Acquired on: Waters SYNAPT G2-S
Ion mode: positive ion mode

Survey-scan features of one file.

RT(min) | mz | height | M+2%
10.95 | 663.872 | 5.6e2 | -
10.97 | 168.113 | 9.9e2 | -
10.97 | 887.736 | 8.9e2 | -
10.97 | 179.111 | 7.1e2 | -
10.97 | 684.472 | 7.1e2 | -
10.97 | 156.042 | 6.5e2 | -
10.97 | 917.699 | 5.7e2 | -
10.99 | 909.778 | 1.1e3 | -
10.99 | 232.120 | 8.9e2 | -
10.99 | 820.675 | 7.8e2 | -
10.99 | 156.132 | 7.6e2 | -
10.99 | 222.135 | 7.6e2 | -
10.99 | 174.103 | 6.5e2 | -
10.99 | 787.623 | 6.1e2 | -
10.99 | 324.326 | 5.4e2 | -
11.00 | 150.112 | 2.3e3 | -
11.00 | 780.634 | 2.0e3 | -
11.00 | 194.117 | 7.0e2 | -
11.00 | 636.891 | 6.6e2 | -
11.00 | 735.985 | 5.8e2 | -
11.02 | 207.124 | 7.3e2 | -
11.02 | 733.536 | 7.1e2 | -
11.02 | 268.130 | 7.0e2 | -
11.02 | 547.472 | 6.4e2 | -
11.02 | 281.051 | 6.4e2 | -
11.02 | 273.166 | 5.8e2 | -
11.05 | 606.387 | 6.9e2 | -
11.05 | 241.203 | 6.6e2 | -
11.05 | 272.161 | 6.5e2 | -
11.05 | 895.770 | 6.1e2 | -
11.05 | 148.075 | 5.4e2 | -
11.06 | 169.144 | 2.1e3 | -
11.06 | 199.180 | 7.9e2 | -
11.06 | 274.177 | 6.6e2 | -
11.06 | 939.739 | 6.4e2 | -
11.08 | 261.109 | 1.1e3 | -
11.08 | 810.752 | 8.4e2 | -
11.08 | 195.160 | 7.8e2 | -
11.08 | 761.571 | 7.7e2 | -
11.08 | 182.140 | 7.3e2 | -
